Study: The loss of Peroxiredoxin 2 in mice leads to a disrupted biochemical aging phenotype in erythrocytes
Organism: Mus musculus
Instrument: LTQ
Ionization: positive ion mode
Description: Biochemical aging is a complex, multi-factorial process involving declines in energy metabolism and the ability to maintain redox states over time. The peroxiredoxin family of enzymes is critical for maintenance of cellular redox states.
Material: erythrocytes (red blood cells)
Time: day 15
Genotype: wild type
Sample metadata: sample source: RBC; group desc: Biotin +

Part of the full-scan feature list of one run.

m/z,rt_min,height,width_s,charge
328.2,3.80,1.3e4,9,-
462.1,3.80,1.2e4,2,-
416.2,3.80,1.2e4,3,-
411.9,3.81,5.0e4,3,-
362.3,3.81,2.3e4,2,-
367.2,3.81,1.2e4,7,-
376.1,3.81,7.7e4,2,-
361.2,3.81,5.3e4,2,-
383.2,3.81,4.8e4,2,1
360.2,3.81,4.1e4,2,-
382.3,3.81,2.7e4,2,-
375.3,3.81,2.4e4,4,-
359.2,3.81,2.3e4,2,-
345.2,3.81,1.9e4,2,-
381.2,3.81,1.6e4,2,-
459.9,3.81,1.0e4,2,-
319.1,3.82,3.6e4,2,-
810.4,3.82,1.9e4,2,-
254.1,3.82,1.5e4,5,-
125.2,3.82,1.4e4,29,-
320.1,3.82,1.4e4,5,-
123.1,3.83,7.2e4,126,-
445.3,3.83,3.4e4,2,1
306.3,3.83,1.1e4,5,-
452.4,3.83,3.5e4,2,1
489.5,3.83,1.3e4,2,-
398.2,3.83,1.0e4,4,-
391.1,3.84,2.9e4,9,-
119.1,3.84,2.1e4,35,-
392.1,3.84,1.9e4,3,-
458.4,3.86,1.1e4,3,-
388.2,3.88,1.1e4,4,-
411.6,3.88,6.4e4,7,1
467.3,3.88,2.8e4,2,1
228.0,3.89,2.9e4,4,-
474.4,3.89,2.3e4,2,-
806.0,3.89,1.3e4,4,-
233.2,3.90,2.1e4,31,-
474.2,3.90,1.5e4,3,-
340.3,3.90,1.1e4,9,-
475.0,3.90,1.0e4,2,-
434.2,3.90,1.2e4,3,-
360.3,3.90,1.1e4,3,-
292.2,3.90,1.0e4,2,-
316.1,3.91,1.7e4,3,-
272.1,3.91,1.6e4,5,-
238.1,3.91,1.6e4,5,-
333.4,3.91,1.0e4,4,-
118.2,3.92,2.1e4,28,-
390.5,3.92,1.3e4,3,-
296.3,3.92,1.0e4,3,-
211.1,3.93,4.7e4,2,-
242.1,3.93,2.5e4,3,-
260.0,3.93,1.6e4,11,-
306.1,3.93,1.0e4,6,-
189.1,3.93,4.0e4,3,-
811.3,3.93,3.0e4,5,-
489.4,3.93,1.9e4,2,-
369.5,3.93,1.2e4,14,-
305.1,3.93,1.2e4,5,-
384.4,3.93,1.0e4,2,-
496.3,3.94,3.1e4,2,1
409.7,3.94,2.3e4,5,-
408.6,3.94,1.7e4,8,-
321.0,3.95,6.8e4,2,-
337.0,3.95,1.4e4,8,-
303.1,3.95,5.8e4,2,-
325.2,3.95,5.7e4,3,-
326.2,3.95,3.6e4,2,-
304.1,3.95,3.1e4,2,-
322.1,3.95,2.5e4,2,-
625.1,3.95,2.5e4,2,-
244.1,3.95,2.3e4,9,-
327.2,3.95,1.8e4,3,-
604.0,3.95,1.8e4,1,1
717.8,3.95,1.8e4,2,-
402.3,3.95,1.7e4,4,-
387.2,3.95,1.7e4,2,-
404.2,3.95,1.4e4,2,-
386.3,3.95,1.4e4,3,-
318.1,3.96,6.4e4,2,-
300.2,3.96,3.6e4,2,-
323.3,3.96,3.3e4,3,-
810.4,3.96,2.2e4,6,-
626.0,3.96,2.0e4,2,1
261.1,3.96,1.1e4,13,-
412.2,3.97,3.4e4,9,-
317.3,3.97,1.4e4,7,-
190.1,3.97,8.4e4,3,-
221.9,3.97,5.7e4,3,-
227.1,3.97,4.8e4,3,-
191.1,3.97,2.8e4,39,-
221.1,3.97,2.7e4,5,-
192.1,3.97,2.2e4,40,-
412.8,3.97,2.1e4,6,-
186.1,3.98,8.3e4,15,-
471.1,3.98,5.8e4,2,1
218.0,3.98,5.0e4,5,-
512.1,3.98,1.1e4,2,1
510.1,3.98,1.0e4,3,-
262.1,3.99,1.7e4,4,-
804.6,3.99,1.4e4,4,1
280.1,4.00,3.1e4,8,-
333.1,4.00,1.3e4,3,-
224.1,4.01,3.0e4,39,-
475.4,4.01,1.1e4,3,-
533.2,4.01,1.8e4,3,1
520.2,4.01,1.5e4,3,1
407.3,4.02,1.2e4,8,-
347.3,4.02,1.0e4,10,-
475.9,4.03,1.8e4,5,-
336.3,4.04,1.5e4,18,-
546.9,4.05,1.4e4,2,-
361.2,4.05,1.2e4,2,-
359.3,4.06,2.9e4,2,1
555.6,4.06,2.2e4,2,-
315.4,4.06,1.2e4,8,-
259.2,4.06,1.6e4,4,-
562.1,4.06,1.4e4,3,1
174.2,4.07,5.3e4,88,-
306.0,4.07,1.1e4,4,-
398.2,4.07,9.9e3,4,-
254.1,4.08,2.5e4,4,-
303.2,4.08,9.9e3,5,-
410.6,4.08,4.4e4,10,-
321.2,4.08,1.3e4,5,-
650.3,4.08,1.2e4,2,1
804.9,4.09,1.5e4,3,1
128.2,4.10,3.5e4,2,-
178.1,4.10,3.1e4,66,-
159.2,4.10,3.1e4,10,-
584.3,4.10,2.2e4,1,1
577.4,4.10,1.9e4,2,1
412.8,4.10,1.6e4,8,-
154.2,4.10,1.5e4,5,-
112.1,4.10,1.2e4,2,-
111.2,4.10,1.2e4,3,-
344.0,4.10,1.0e4,3,-
411.1,4.11,7.0e4,15,-
155.1,4.11,3.9e4,26,-
407.3,4.11,1.0e4,4,-
408.9,4.12,2.3e4,3,-
805.3,4.12,1.3e4,5,-
332.3,4.12,1.2e4,6,-
356.1,4.13,3.9e4,2,1
599.5,4.13,2.0e4,2,-
606.4,4.13,1.8e4,1,-
590.6,4.13,1.0e4,2,-
408.4,4.13,1.8e4,8,-
358.2,4.13,1.3e4,3,-
412.0,4.14,3.1e4,3,-
250.2,4.14,1.4e4,11,-
502.0,4.14,1.1e4,1,-
811.0,4.15,3.8e4,23,-
270.0,4.15,3.2e4,2,-
303.0,4.15,1.1e4,4,-
414.1,4.15,1.1e4,5,-
286.2,4.16,1.9e4,7,-
416.3,4.16,1.5e4,3,-
363.2,4.16,1.3e4,2,-
368.3,4.16,1.2e4,4,-
420.2,4.16,1.2e4,5,-
338.0,4.16,1.1e4,4,-
127.2,4.17,7.0e4,2,-
129.1,4.17,6.0e4,82,-
147.2,4.17,5.3e4,91,-
116.2,4.17,3.5e4,3,-
140.2,4.17,3.4e4,2,-
131.2,4.17,3.3e4,3,-
133.1,4.17,2.8e4,76,-
144.2,4.17,2.3e4,3,-
156.2,4.17,2.1e4,3,-
126.2,4.17,1.6e4,11,-
113.2,4.17,1.5e4,6,-
308.2,4.17,1.5e4,5,-
276.1,4.17,1.4e4,5,-
404.0,4.17,1.3e4,3,-
425.4,4.17,1.1e4,3,-
605.8,4.18,1.4e4,2,1
575.1,4.18,1.2e4,3,-
576.1,4.18,1.2e4,3,-
367.2,4.18,1.0e4,6,-
806.4,4.18,1.0e4,5,-
405.4,4.18,2.9e4,3,-
811.5,4.18,2.5e4,5,-
406.5,4.18,1.3e4,3,-
194.2,4.19,7.0e4,4,-
255.0,4.19,4.2e4,2,-
253.3,4.19,3.0e4,2,-
409.4,4.19,2.2e4,13,-
404.7,4.19,1.2e4,3,-
406.1,4.19,1.2e4,4,-
319.1,4.20,1.5e4,3,-
315.1,4.20,2.8e4,5,-
390.1,4.20,1.8e4,2,-
303.2,4.20,1.5e4,4,-
316.1,4.20,1.2e4,8,-
410.2,4.21,3.9e4,10,-
392.2,4.21,2.4e4,3,-
326.3,4.21,1.7e4,10,-
393.2,4.21,1.5e4,10,-
345.2,4.21,1.3e4,2,-
333.1,4.21,1.1e4,4,-
501.9,4.21,1.1e4,2,-
450.0,4.22,1.7e4,4,-
445.4,4.22,1.1e4,2,-
592.1,4.23,5.8e4,1,-
668.7,4.23,3.0e4,3,1
672.6,4.23,2.8e4,2,1
373.2,4.23,2.3e4,3,-
374.2,4.23,1.4e4,2,-
495.8,4.23,1.4e4,2,-
520.3,4.23,1.1e4,3,-
574.1,4.23,1.0e4,3,-
430.9,4.23,9.9e3,3,-
593.1,4.24,3.6e4,1,1
686.7,4.24,9.9e3,2,-
157.2,4.24,4.5e4,73,-
650.2,4.24,1.5e4,2,1
470.1,4.24,1.2e4,6,-
464.2,4.24,1.0e4,4,-
412.6,4.26,2.2e4,5,-
413.4,4.26,1.3e4,4,-
355.2,4.26,2.8e4,2,1
478.8,4.26,1.3e4,5,-
341.2,4.26,1.1e4,3,-
342.3,4.26,9.9e3,3,-
666.3,4.27,2.0e4,2,1
377.2,4.27,1.2e4,2,-
409.1,4.28,2.5e4,8,-
946.6,4.28,1.3e4,2,-
261.0,4.28,1.0e4,2,-
390.1,4.29,1.8e4,5,-
493.7,4.29,1.9e4,2,-
264.1,4.29,1.7e4,2,-
389.2,4.29,1.4e4,2,-
371.2,4.29,1.1e4,2,-
104.2,4.30,8.4e4,2,-
273.2,4.30,5.4e4,2,-
315.2,4.30,3.6e4,2,-
359.3,4.30,3.3e4,2,1
259.1,4.30,3.0e4,2,-
827.7,4.30,2.9e4,2,-
375.3,4.30,2.7e4,2,-
433.3,4.30,2.6e4,2,-
331.2,4.30,2.6e4,3,-
431.2,4.30,2.4e4,2,-
317.1,4.30,2.3e4,2,-
140.1,4.30,2.2e4,2,-
132.2,4.30,2.1e4,17,-
664.3,4.30,1.9e4,2,1
495.6,4.30,1.8e4,2,-
333.2,4.30,1.8e4,2,-
805.7,4.30,1.6e4,6,1
447.3,4.30,1.6e4,3,-
500.3,4.30,1.6e4,2,1
805.0,4.30,1.5e4,8,-
498.2,4.30,1.4e4,2,-
521.2,4.30,1.4e4,3,-
351.2,4.30,1.3e4,3,-
404.9,4.30,1.3e4,4,-
372.3,4.30,1.2e4,2,-
429.3,4.30,1.2e4,2,-
365.3,4.30,1.1e4,4,-
443.5,4.30,1.1e4,2,-
450.1,4.30,1.0e4,4,-
488.9,4.30,1.0e4,2,-
461.1,4.30,1.0e4,2,-
412.0,4.31,4.2e4,7,-
810.5,4.31,3.2e4,5,-
415.7,4.31,1.2e4,2,-
400.4,4.31,1.1e4,5,-
448.2,4.31,2.1e4,6,1
508.4,4.31,2.0e4,2,1
302.2,4.31,1.9e4,5,-
416.3,4.31,1.3e4,3,-
507.3,4.31,1.2e4,2,-
678.1,4.32,1.2e4,2,-
946.2,4.32,1.1e4,6,1
353.5,4.32,1.1e4,5,-
536.0,4.32,1.0e4,3,-
804.4,4.32,1.0e4,3,-
413.0,4.33,2.1e4,8,1
513.3,4.33,1.4e4,2,-
453.3,4.33,1.2e4,3,-
523.1,4.33,3.0e4,2,-
527.6,4.34,1.9e4,2,-
525.4,4.34,1.1e4,2,-
296.3,4.35,1.2e4,3,-
117.2,4.36,2.0e4,13,-
362.1,4.36,1.8e4,2,-
542.5,4.36,1.5e4,3,1
537.5,4.36,1.9e4,3,-
344.2,4.36,1.2e4,5,-
308.1,4.37,1.1e4,9,-
342.0,4.37,1.1e4,4,-
411.7,4.38,6.7e4,11,-
409.7,4.38,3.2e4,2,-
547.9,4.38,1.5e4,3,-
557.2,4.38,1.3e4,3,-
806.4,4.38,1.2e4,3,-
806.6,4.39,1.2e4,4,-
567.1,4.40,2.0e4,2,1
248.1,4.40,1.6e4,17,-
321.1,4.40,1.5e4,11,-
105.1,4.40,2.4e4,4,-
412.7,4.40,2.0e4,10,-
664.2,4.40,1.9e4,2,-
393.0,4.40,1.3e4,5,-
526.2,4.40,1.2e4,2,-
160.3,4.41,3.3e4,8,-
382.2,4.42,4.4e4,3,-
618.2,4.42,2.1e4,2,1
581.8,4.42,2.0e4,2,-
413.5,4.42,1.3e4,6,-
586.7,4.42,1.1e4,3,1
381.2,4.42,1.1e4,16,-
387.3,4.43,3.6e4,7,1
281.1,4.43,3.0e4,2,-
409.1,4.43,2.6e4,5,-
343.2,4.43,1.9e4,5,-
805.4,4.43,1.5e4,3,-
222.1,4.43,3.1e4,5,-
346.2,4.43,1.6e4,15,-
601.1,4.44,1.6e4,2,-
596.9,4.44,1.5e4,3,-
525.9,4.44,1.1e4,2,-
231.0,4.44,4.9e4,2,-
328.2,4.44,2.0e4,5,-
456.3,4.44,1.5e4,5,-
323.5,4.45,2.9e4,8,-
504.2,4.45,2.1e4,3,-
611.1,4.45,1.8e4,2,-
465.2,4.45,1.1e4,3,-
426.1,4.46,7.7e4,5,1
431.3,4.46,7.6e4,2,1
826.9,4.46,6.6e4,3,-
453.9,4.46,5.8e4,10,1
103.2,4.46,4.1e4,75,-
826.0,4.46,3.9e4,2,-
433.3,4.46,3.3e4,3,1
259.2,4.46,3.1e4,3,-
447.2,4.46,2.8e4,2,-
810.1,4.46,2.8e4,4,-
416.3,4.46,2.0e4,7,-
824.7,4.46,1.9e4,3,-
523.1,4.46,1.4e4,5,-
840.6,4.46,1.3e4,4,-
524.0,4.46,1.3e4,2,-
468.0,4.46,1.2e4,4,-
360.3,4.46,1.2e4,3,-
450.2,4.46,1.2e4,2,-
566.3,4.46,1.1e4,3,-
524.8,4.46,1.0e4,4,-
175.0,4.47,5.9e4,90,-
315.2,4.47,3.0e4,2,-
425.5,4.47,2.6e4,2,-
352.1,4.47,1.3e4,5,-
625.9,4.47,1.1e4,3,-
445.3,4.47,1.1e4,3,-
347.2,4.47,4.2e4,3,-
193.1,4.47,2.7e4,61,-
348.2,4.47,2.3e4,3,-
305.2,4.47,1.6e4,3,-
420.1,4.47,1.5e4,8,-
353.2,4.47,1.4e4,4,-
365.2,4.47,1.0e4,3,-
192.1,4.49,3.6e4,5,-
220.1,4.49,5.6e4,3,-
470.2,4.50,3.2e4,2,1
475.4,4.50,2.2e4,4,-
522.2,4.50,1.1e4,2,-
252.1,4.51,1.9e4,5,-
441.2,4.51,1.5e4,2,-
404.1,4.51,1.4e4,2,-
408.5,4.51,2.6e4,10,-
504.1,4.51,2.0e4,3,1
115.2,4.52,2.2e4,32,-
684.7,4.52,1.3e4,2,-
476.4,4.52,1.1e4,5,-
270.1,4.54,3.8e4,4,-
290.1,4.54,2.7e4,2,-
292.1,4.54,1.5e4,3,-
291.2,4.54,1.4e4,3,-
320.1,4.54,1.1e4,15,-
214.1,4.54,4.7e4,3,-
410.5,4.54,4.2e4,5,-
236.0,4.54,2.9e4,3,-
530.0,4.54,1.1e4,4,-
810.6,4.56,3.9e4,4,-
367.2,4.56,1.2e4,3,-
539.9,4.56,1.2e4,3,-
522.7,4.56,1.1e4,3,-
233.1,4.56,3.6e4,4,-
550.9,4.56,2.1e4,2,-
232.1,4.57,4.6e4,4,-
552.1,4.57,1.3e4,2,-
451.1,4.57,1.3e4,3,-
210.1,4.58,7.8e4,3,-
208.2,4.58,5.7e4,5,-
